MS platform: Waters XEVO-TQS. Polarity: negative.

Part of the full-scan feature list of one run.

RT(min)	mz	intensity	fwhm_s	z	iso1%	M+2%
18.31	199.357	4.7e6	63	-	-	-
18.31	143.338	4.3e6	119	-	-	-
18.36	185.080	6.3e6	148	-	-	-
18.40	179.382	5.3e6	287	-	-	-
18.40	178.550	5.1e6	42	-	-	-
18.40	284.374	4.3e6	132	-	-	-
18.40	264.657	4.2e6	90	-	-	-
18.44	254.798	1.6e7	316	-	-	-
18.44	171.316	7.7e6	95	-	-	-
18.44	275.028	6.2e6	148	-	-	-
18.44	226.822	6.0e6	92	-	-	-
18.44	297.306	5.0e6	248	-	-	-
18.44	184.952	5.0e6	372	-	-	-
18.44	94.744	4.4e6	55	-	-	-
18.44	276.948	4.0e6	290	-	-	-
18.44	292.569	3.9e6	92	-	-	-
18.44	241.866	3.9e6	40	-	-	-
18.49	280.853	5.0e6	137	-	-	-
18.49	269.266	5.0e6	271	-	-	-
18.53	269.202	5.7e6	329	-	-	-
18.53	137.960	5.5e6	287	-	-	-
18.53	220.868	4.7e6	113	-	-	-
18.53	241.930	4.3e6	126	-	-	-
18.53	141.225	4.0e6	53	-	-	-
18.58	156.847	9.4e6	213	-	-	-
18.58	142.890	6.4e6	279	-	-	-
18.58	311.454	5.9e6	163	-	-	-
18.58	227.270	4.8e6	282	-	-	-
18.62	311.005	9.7e6	306	-	-	-
18.62	310.877	8.4e6	287	-	-	-
18.62	339.429	8.3e6	113	-	-	-
18.62	77.073	6.6e6	16	-	-	-
18.62	198.973	6.5e6	103	-	-	-
18.62	184.760	4.5e6	179	-	-	-
18.62	325.985	4.2e6	24	-	-	-
18.62	185.336	3.8e6	63	-	-	-
18.66	325.089	9.8e6	372	-	-	-
18.71	255.566	9.1e6	240	-	-	-
18.71	311.198	8.6e6	256	-	-	-
18.71	325.537	5.2e6	287	-	-	-
18.71	280.981	4.8e6	163	-	-	-
18.71	310.557	4.8e6	55	-	-	-
18.71	284.438	4.2e6	55	-	-	-
18.71	277.204	4.2e6	150	-	-	-
18.71	213.313	3.8e6	47	-	-	-
18.75	171.124	6.9e6	253	-	-	-
18.75	143.146	5.8e6	292	-	-	-
18.75	227.334	5.3e6	192	-	-	-
18.75	297.242	5.3e6	269	-	-	-
18.75	137.704	4.6e6	308	-	-	-
18.75	150.637	4.0e6	24	-	-	-
18.80	293.337	6.1e6	298	-	-	-
18.80	142.954	5.4e6	229	-	-	-
18.80	283.670	5.2e6	195	-	-	-
18.80	269.330	5.1e6	187	-	-	-
18.80	284.118	4.2e6	213	-	-	-
18.80	339.557	4.2e6	55	-	-	-
18.80	326.241	3.8e6	37	-	-	-
18.84	254.734	1.3e7	332	-	-	-
18.84	325.281	1.2e7	266	-	-	-
18.84	253.005	4.1e6	34	-	-	-
18.88	255.054	1.8e7	298	-	-	-
18.88	255.310	1.7e7	319	-	-	-
18.88	254.862	1.7e7	340	-	-	-
18.88	255.438	1.4e7	271	-	-	-
18.88	311.070	9.3e6	314	-	-	-
18.88	338.661	7.0e6	129	-	-	-
18.88	241.418	6.1e6	206	-	-	-
18.88	255.630	5.0e6	290	-	-	-
18.88	213.249	4.4e6	34	-	-	-
18.88	221.316	4.0e6	32	-	-	-
18.88	171.444	3.9e6	47	-	-	-
18.88	242.186	3.8e6	82	-	-	-
18.93	254.926	1.7e7	343	-	-	-
18.93	311.326	8.8e6	203	-	-	-
18.93	170.932	8.3e6	137	-	-	-
18.93	170.676	5.8e6	232	-	-	-
18.93	268.946	5.6e6	382	-	-	-
18.93	137.832	5.5e6	227	-	-	-
18.93	184.824	5.1e6	277	-	-	-
18.93	137.896	4.9e6	364	-	-	-
18.93	198.717	4.5e6	79	-	-	-
18.97	116.512	5.4e6	179	-	-	-
18.97	297.114	5.3e6	321	-	-	-
18.97	135.399	4.9e6	140	-	-	-
18.97	196.540	4.2e6	61	-	-	-
19.02	282.838	1.4e7	266	-	-	-
19.02	241.354	7.6e6	82	-	-	-
19.02	170.740	6.1e6	314	-	-	-
19.02	170.804	5.9e6	248	-	-	-
19.02	185.208	5.6e6	298	-	-	-
19.02	281.237	5.6e6	245	-	-	-
19.02	284.310	5.4e6	184	-	-	-
19.02	241.994	4.7e6	198	-	-	-
19.02	241.546	3.9e6	42	-	-	-
19.06	157.295	7.2e6	203	-	-	-
19.06	159.024	4.0e6	55	-	-	-
19.10	255.374	1.4e7	321	-	-	-
19.10	283.478	1.3e7	303	-	-	-
19.10	325.217	1.1e7	290	-	-	-
